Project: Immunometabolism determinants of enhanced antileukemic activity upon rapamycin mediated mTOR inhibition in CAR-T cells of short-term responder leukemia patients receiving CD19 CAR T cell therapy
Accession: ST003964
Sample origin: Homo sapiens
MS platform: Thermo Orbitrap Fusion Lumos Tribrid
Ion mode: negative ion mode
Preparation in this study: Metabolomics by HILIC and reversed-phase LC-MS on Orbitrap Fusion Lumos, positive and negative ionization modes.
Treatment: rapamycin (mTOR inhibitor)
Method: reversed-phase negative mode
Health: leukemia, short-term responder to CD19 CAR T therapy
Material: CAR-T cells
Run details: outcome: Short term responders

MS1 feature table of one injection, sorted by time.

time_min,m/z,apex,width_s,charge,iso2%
16.66,304.9852,5.5e5,64,-,-
16.66,130.9926,5.2e5,61,-,-
16.66,458.9897,5.0e5,34,-,-
16.66,448.9867,4.9e5,27,-,-
16.66,539.0345,4.9e5,89,-,-
16.66,629.0243,4.6e5,101,-,-
16.66,482.9901,4.5e5,56,-,-
16.66,524.9993,4.1e5,59,-,-
16.66,422.9904,4.0e5,70,-,-
16.66,613.0124,4.0e5,49,-,-
16.66,577.0114,3.9e5,74,-,-
16.66,450.9841,3.8e5,32,-,-
16.66,506.9896,3.7e5,30,-,-
16.66,572.9984,3.5e5,84,-,-
16.66,412.9872,3.4e5,90,-,-
16.66,599.0352,3.4e5,113,-,-
16.66,392.9805,3.3e5,44,-,-
16.66,368.9807,3.3e5,48,-,-
16.66,470.9894,3.2e5,72,-,-
16.66,178.9934,3.1e5,105,-,-
16.66,605.0261,3.0e5,7,-,-
16.66,421.0297,2.8e5,99,-,-
16.66,493.0491,2.8e5,19,-,-
16.66,452.9807,2.6e5,7,-,-
16.66,615.0461,2.3e5,4,-,-
16.67,346.9946,7.1e5,91,-,-
16.67,434.9904,6.4e5,54,-,-
16.67,392.9986,6.2e5,92,-,-
16.67,511.0396,6.1e5,37,-,-
16.67,375.0069,6.1e5,94,-,-
16.67,442.9963,5.9e5,57,-,-
16.67,543.0088,5.6e5,72,-,-
16.67,575.0152,4.9e5,60,-,-
16.67,595.0224,4.9e5,56,-,-
16.67,362.9891,4.9e5,74,-,-
16.67,310.9946,4.8e5,95,-,-
16.67,619.0206,4.7e5,100,-,-
16.67,543.0462,4.7e5,24,-,-
16.67,206.9885,3.9e5,107,-,-
16.67,486.9834,3.3e5,16,-,-
16.67,391.0201,3.2e5,95,-,-
16.67,562.9952,3.1e5,16,-,-
16.67,504.9929,3.0e5,33,-,-
16.67,390.9837,2.6e5,20,-,-
16.67,333.1352,2.2e5,6,-,-
16.68,400.9875,4.9e5,65,-,-
16.68,583.0017,4.3e5,92,-,-
16.68,550.9955,4.3e5,34,-,-
16.68,559.0025,4.1e5,77,-,-
16.68,426.9837,3.8e5,57,-,-
16.68,294.9829,3.8e5,67,-,-
16.68,579.0084,3.3e5,58,-,-
16.68,465.0546,2.9e5,14,-,-
16.68,433.0298,2.9e5,113,-,-
16.68,643.0399,2.7e5,5,-,-
16.68,508.9863,2.7e5,39,-,-
16.68,418.9789,2.2e5,4,-,-
16.68,488.9992,6.3e5,75,-,-
16.68,388.9858,4.7e5,44,-,-
16.68,416.9808,3.1e5,28,-,-
16.68,530.9894,2.5e5,24,-,-
16.69,194.9884,5.1e5,82,-,-
16.69,609.0382,2.8e5,15,-,-
16.70,464.9995,6.8e5,75,-,-
16.70,344.9795,6.1e5,33,-,-
16.70,478.9963,5.9e5,72,-,-
16.70,577.0315,4.7e5,80,-,-
16.70,379.1559,3.5e5,15,-,-
16.70,523.0398,3.4e5,32,-,-
16.70,356.9792,3.4e5,29,-,-
16.70,711.0262,3.2e5,11,-,-
16.70,494.9904,3.1e5,51,-,-
16.70,575.0529,2.8e5,7,-,-
16.70,227.0538,2.7e5,19,-,-
16.70,474.9836,2.6e5,7,-,-
16.70,464.9803,2.2e5,3,-,-
16.71,527.0146,6.4e5,79,-,-
16.71,516.9930,4.4e5,64,-,-
16.71,591.0279,3.5e5,37,-,-
16.71,496.9869,3.3e5,35,-,-
16.71,729.0169,3.3e5,6,-,-
16.71,589.0121,3.1e5,5,-,-
16.71,423.0264,3.0e5,22,-,-
16.71,697.0111,2.8e5,6,-,-
16.71,571.0406,2.7e5,11,-,-
16.71,615.0454,2.7e5,5,-,-
16.71,473.2815,2.4e5,7,-,-
16.71,224.9972,2.2e5,14,-,-
16.72,545.0053,4.4e5,67,-,-
16.72,665.0051,2.6e5,7,-,-
16.72,503.0340,2.2e5,5,-,-
16.73,593.0056,3.6e5,23,-,-
16.73,701.0227,3.2e5,63,-,-
16.73,569.0045,2.6e5,8,-,-
16.74,565.0113,6.7e5,98,-,-
16.74,490.9956,5.7e5,77,-,-
16.74,383.1893,4.1e5,5,-,-
16.74,560.9988,3.6e5,63,-,-
16.74,571.0216,2.8e5,11,-,-
16.74,521.0431,2.4e5,6,-,-
16.74,113.9890,2.4e5,14,-,-
16.74,525.0554,2.3e5,4,-,-
16.74,164.9969,2.2e5,15,-,-
16.75,597.0182,6.9e5,94,-,-
16.75,579.0273,6.8e5,104,-,-
16.75,483.0452,6.0e5,101,-,-
16.75,557.0245,5.5e5,25,-,-
16.75,363.0265,3.5e5,115,-,-
16.75,493.4261,3.2e5,7,-,-
16.75,595.0016,2.9e5,6,-,-
16.75,488.0234,2.7e5,6,-,-
16.75,643.0401,2.5e5,4,-,-
16.75,143.0714,2.5e5,36,-,-
16.75,581.0438,2.5e5,4,-,-
16.75,766.5385,2.4e5,27,-,-
16.75,775.0387,2.2e5,5,-,-
16.75,277.0101,2.1e5,8,-,-
16.75,185.0031,2.1e5,11,-,-
16.76,549.5250,4.5e5,14,-,-
16.76,722.5127,4.1e5,27,-,-
16.76,518.9895,3.7e5,93,-,-
16.76,259.1186,3.0e5,52,-,-
16.76,117.0193,2.4e5,33,-,-
16.76,525.0367,2.4e5,5,-,-
16.76,118.9269,2.0e5,5,-,-
16.77,180.9731,6.4e5,21,-,-
16.77,803.1957,5.4e5,9,-,-
16.77,239.0597,5.1e5,10,-,-
16.77,149.0096,4.0e5,11,-,-
16.77,748.5281,2.7e5,22,-,-
16.77,285.0165,2.2e5,8,-,-
16.77,257.1031,1.9e5,20,-,-
16.78,165.0409,4.9e5,11,-,-
16.78,212.9977,2.4e5,14,-,-
16.79,384.9352,5.9e5,17,-,-
16.79,520.9098,2.8e5,6,-,-
16.79,171.0074,2.3e5,21,-,-
16.80,452.9229,4.4e5,16,-,-
16.80,804.1965,4.4e5,8,1,-
16.80,790.5386,4.1e5,31,1,-
16.80,245.1030,3.0e5,39,-,-
16.80,723.5159,2.5e5,8,-,-
16.80,201.0769,2.4e5,30,-,-
16.80,241.1082,2.1e5,23,-,-
16.81,345.1556,2.3e5,28,-,-
16.81,208.9843,2.1e5,10,-,-
16.81,391.1974,2.0e5,29,-,-
16.81,166.9934,1.6e5,6,-,-
16.82,275.1499,1.6e5,22,-,-
16.83,243.0064,1.8e5,8,-,-
16.83,118.9263,1.6e5,4,-,-
16.83,191.0135,1.6e5,5,-,-
16.84,750.5415,2.3e5,23,-,-
16.84,150.0561,1.5e5,7,-,-
16.86,243.1238,1.4e5,6,-,-
16.86,199.0977,1.3e5,3,-,-
16.88,217.1081,1.3e5,3,-,-
16.90,398.8867,2.8e5,7,-,-
16.90,464.8786,2.5e5,5,-,-
16.90,546.8177,1.9e5,5,-,-
16.90,142.8967,1.1e5,51,-,-
16.91,476.8345,4.7e5,7,-,-
16.91,330.8993,4.5e5,9,-,-
16.91,478.8301,3.6e5,6,-,-
16.91,544.8218,2.5e5,8,-,-
16.91,150.9345,1.5e5,9,-,-
16.92,130.9397,1.8e5,9,-,-
16.92,442.8845,1.8e5,4,-,-
16.93,226.9660,5.0e5,8,-,-
16.93,408.8473,4.5e5,8,-,-
16.93,262.9116,4.4e5,11,-,-
16.93,410.8428,3.7e5,7,-,-
16.93,308.9055,3.4e5,6,-,-
16.93,390.8420,3.0e5,7,-,-
16.93,130.9836,3.0e5,8,-,-
16.93,374.8966,2.9e5,5,-,-
16.93,392.8376,2.8e5,7,-,-
16.93,136.8946,2.2e5,12,-,-
16.93,294.9536,1.7e5,5,-,-
16.93,330.8308,1.6e5,5,-,-
16.93,558.7732,1.5e5,3,-,-
16.93,150.9164,1.4e5,5,-,-
16.93,289.1294,1.1e5,32,-,-
16.94,344.8514,4.5e5,7,-,-
16.94,148.9390,3.8e5,10,-,-
16.94,104.9290,3.6e5,10,-,-
16.94,490.7858,2.7e5,6,-,-
16.94,488.7901,2.1e5,5,-,-
16.94,196.9218,2.1e5,10,-,-
16.94,454.8404,1.5e5,5,-,-
16.94,376.8928,1.4e5,2,-,-
16.94,332.8267,1.4e5,5,-,-
16.94,299.1501,1.4e5,32,-,-
16.94,456.8363,1.3e5,4,-,-
16.94,556.7775,1.3e5,4,-,-
16.95,356.8917,1.3e5,2,-,-
16.95,492.7820,1.2e5,4,-,-
16.96,470.8176,2.5e5,6,-,-
16.97,390.8741,6.5e5,9,-,-
16.97,458.8621,3.9e5,9,-,-
16.97,288.9366,3.8e5,7,-,-
16.97,538.8049,2.8e5,7,-,-
16.97,540.8006,2.1e5,5,-,-
16.97,472.8130,1.5e5,6,-,-
16.97,606.7925,1.2e5,4,-,-
16.97,447.2238,1.1e5,28,-,-
16.98,324.8824,5.1e5,8,-,-
16.98,452.4115,2.1e5,12,-,-
16.98,375.1660,1.0e5,21,-,-
16.98,186.9988,9.9e4,32,-,-
16.99,304.9142,7.2e5,7,-,-
16.99,452.8451,1.9e5,7,-,-
16.99,419.1927,1.2e5,26,-,-
16.99,326.8800,1.1e5,4,-,-
16.99,199.0976,1.1e5,6,-,-
16.99,248.9979,1.0e5,6,-,-
17.00,129.9363,6.5e5,17,-,-
17.00,392.8699,2.6e5,8,-,-
17.00,177.9031,1.6e5,16,-,-
17.00,118.9265,1.6e5,9,-,-
17.00,178.9490,1.6e5,12,-,-
17.00,337.8620,1.5e5,7,-,-
17.00,520.8320,1.5e5,6,-,-
17.00,160.9355,1.4e5,24,-,-
17.00,588.8200,1.2e5,2,-,-
17.00,113.0608,1.0e5,7,-,-
17.00,242.1762,9.9e4,26,-,-
17.01,146.9612,6.1e5,11,-,-
17.01,856.6036,2.1e5,22,-,-
17.01,440.8892,1.5e5,8,-,-
17.01,269.0033,1.2e5,21,-,-
17.01,217.1081,1.2e5,24,-,-
17.01,742.5398,1.1e5,16,-,-
17.01,154.9926,1.0e5,3,-,-
17.02,362.8754,3.4e5,26,-,-
17.02,164.9273,2.2e5,32,-,-
17.02,526.8490,1.5e5,11,-,-
17.02,460.8577,1.5e5,8,-,-
17.02,387.2024,1.3e5,21,-,-
17.02,246.8864,1.1e5,23,-,-
17.02,491.0341,1.1e5,18,-,-
17.02,229.1082,1.0e5,34,-,-
17.02,343.1398,9.6e4,12,-,-
17.02,159.0074,9.6e4,7,-,-
17.03,189.9316,4.0e5,23,-,-
17.03,310.9312,3.6e5,19,-,-
17.03,372.9014,2.5e5,9,-,-
17.03,118.9265,1.6e5,5,-,-
17.03,319.8896,1.4e5,8,-,-
17.03,231.0874,1.2e5,46,-,-
17.03,176.9603,1.0e5,4,-,-
17.04,802.5603,4.3e5,26,1,-
17.04,331.1764,1.2e5,28,-,-
17.04,407.1921,1.1e5,24,-,-
17.04,464.8788,1.1e5,16,-,-
17.04,505.2655,8.1e4,3,-,-
17.05,776.5460,2.7e5,26,1,-
17.05,378.9183,2.5e5,24,-,-
17.05,145.9417,2.1e5,25,-,-
17.05,589.0322,1.2e5,4,-,-
17.05,749.5322,1.2e5,6,-,-
17.05,273.0979,9.9e4,25,-,-
17.05,227.0539,9.8e4,16,-,-
17.06,804.5757,7.2e5,25,1,-
17.06,359.1712,1.1e5,27,-,-
17.06,449.2396,1.1e5,20,-,-
17.06,549.0377,1.1e5,20,-,-
17.06,200.9980,1.1e5,3,-,-
17.06,357.1920,1.0e5,25,-,-
17.06,560.9997,9.6e4,6,-,-
17.07,830.5911,5.9e5,23,-,-
17.07,854.5909,5.4e5,29,1,-
17.07,852.5756,2.7e5,26,1,-
17.07,599.0354,1.4e5,3,-,-
17.07,185.0819,1.3e5,10,-,-
17.07,257.1394,1.1e5,23,-,-
17.07,364.9855,9.5e4,15,-,-
17.07,528.9934,9.4e4,4,-,-
17.08,243.1238,1.1e5,32,-,-
17.08,313.1652,1.1e5,25,-,-
17.08,266.9876,1.0e5,3,-,-
17.08,583.0025,9.3e4,9,-,-
17.08,492.9932,8.6e4,6,-,-
17.09,829.5781,2.6e5,21,-,-
17.09,260.9972,9.8e4,9,-,-
17.09,643.0404,9.7e4,4,-,-
17.10,187.9419,2.8e5,34,-,-
17.10,831.5949,2.5e5,26,-,-
17.10,773.5818,1.3e5,19,-,-
17.10,417.2130,1.0e5,19,-,-
17.10,221.0042,9.6e4,5,-,-
17.10,878.5916,9.3e4,9,-,-
17.10,227.0926,8.9e4,31,-,-
17.10,561.0186,7.3e4,20,-,-
17.11,166.0510,2.5e5,42,-,-
17.11,187.0976,1.3e5,40,-,-
17.11,405.2134,8.3e4,4,-,-
17.11,465.2340,7.8e4,7,-,-
17.12,199.0976,1.1e5,28,-,-
17.12,187.0612,1.0e5,26,-,-
17.12,894.5480,9.0e4,6,-,-
17.13,118.9269,1.9e5,27,-,-
17.13,389.1817,1.1e5,29,-,-
17.13,457.0311,1.0e5,15,-,-
17.13,255.0874,8.9e4,26,-,-
17.13,212.9977,8.6e4,3,-,-
17.13,241.0720,8.3e4,27,-,-
17.14,194.9058,1.4e5,29,-,-
17.14,367.9064,1.1e5,23,-,-
17.14,566.3464,1.1e5,8,-,-
17.14,550.9960,1.1e5,10,-,-
17.14,446.9061,1.0e5,6,-,-
17.14,573.0196,9.5e4,24,-,-
17.14,384.9354,9.0e4,14,-,-
17.14,197.0031,8.3e4,6,-,-
17.14,567.0082,7.2e4,4,-,-
17.15,454.9965,1.1e5,20,-,-
17.15,362.9892,9.5e4,7,-,-
17.15,411.0270,8.1e4,5,-,-
17.15,524.9998,7.8e4,26,-,-
17.15,482.9907,7.7e4,6,-,-
17.16,687.5449,1.8e5,17,-,-
17.16,268.9852,9.6e4,23,-,-
17.16,266.9875,8.0e4,6,-,-
17.16,502.9962,7.7e4,10,-,-
17.16,154.9926,7.7e4,13,-,-
17.16,493.0494,7.4e4,6,-,-
17.16,299.9193,2.0e5,29,-,-
17.16,401.0230,9.0e4,8,-,-
17.16,203.9367,9.0e4,38,-,-
17.16,484.9873,8.6e4,8,-,-
17.16,535.0025,8.1e4,4,-,-
17.16,213.0768,8.0e4,10,-,-
17.16,366.9835,7.6e4,6,-,-
17.18,132.8678,4.1e5,56,-,-
17.18,136.8629,1.2e5,44,-,-
17.18,180.9895,1.2e5,22,-,-
17.18,175.0612,1.1e5,37,-,-
17.18,412.9874,8.5e4,11,-,-
17.18,221.0042,7.3e4,7,-,-
17.18,426.9834,7.1e4,20,-,-
17.18,134.8653,2.7e5,55,-,-
17.18,316.9481,1.6e5,24,-,-
17.19,379.1562,6.8e4,3,-,-
17.20,248.0800,2.7e5,35,2,-
17.20,473.2819,1.7e5,37,-,-
17.20,232.9320,1.4e5,24,-,-
17.20,344.9795,9.0e4,8,-,-
17.20,509.0438,7.4e4,3,-,-
17.21,184.9160,9.6e4,30,-,-
17.21,555.0290,8.9e4,13,-,-
17.21,549.0183,8.4e4,16,-,-
17.22,581.0064,9.2e4,16,-,-
17.22,397.0298,8.5e4,14,-,-
17.22,377.0224,7.1e4,4,-,-
17.23,607.0224,7.8e4,11,-,-
17.23,514.9965,7.0e4,13,-,-
17.24,414.9847,7.8e4,5,-,-
17.24,429.0365,7.7e4,9,-,-
17.25,200.9980,6.9e4,6,-,-
17.27,185.0819,9.4e4,23,-,-
17.27,540.3308,1.1e5,12,-,-
17.27,309.1741,1.1e5,27,-,-
17.27,482.9906,7.2e4,5,-,-
17.27,362.9892,7.0e4,20,-,-
17.27,521.0255,6.6e4,13,-,-
17.29,136.8946,6.6e4,15,-,-
17.32,357.0159,7.2e4,6,-,-
17.32,223.0198,6.5e4,10,-,-
17.33,613.0134,7.2e4,15,-,-
17.34,204.9565,1.2e5,24,-,-
17.37,213.8798,7.6e4,12,-,-
17.39,307.1586,7.6e4,20,-,-
17.41,102.9568,7.4e4,29,-,-
17.43,230.9559,3.1e5,32,-,-
17.45,165.0194,6.9e4,17,-,-
17.47,162.9988,7.2e4,48,-,-
17.48,394.8908,1.1e5,36,-,-
17.48,317.8304,7.7e4,24,-,-
17.48,338.8591,7.1e4,24,-,-
17.49,315.8335,9.0e4,30,-,-
17.49,167.8367,9.0e4,18,-,-
17.49,279.8565,8.1e4,29,-,-
17.51,325.8623,1.0e5,31,-,-
17.52,256.9551,2.3e5,35,-,-
17.53,187.9288,2.1e5,5,-,-
17.53,326.9034,1.3e5,33,-,-
17.53,143.9390,1.0e5,15,-,-
17.54,320.8866,1.2e5,34,-,-
17.54,169.8341,1.0e5,27,-,-
17.54,375.8777,9.2e4,34,-,-
17.54,353.8960,7.0e4,32,-,-
17.55,170.8333,2.9e5,27,-,-
17.55,168.8363,2.0e5,26,-,-
17.56,154.9743,2.6e5,33,-,-
17.56,335.8910,1.3e5,31,-,-
17.59,277.1443,1.0e5,23,-,-
17.60,172.8306,1.8e5,25,-,-
17.60,126.8810,1.4e5,26,-,-
17.60,174.8287,8.1e4,22,-,-
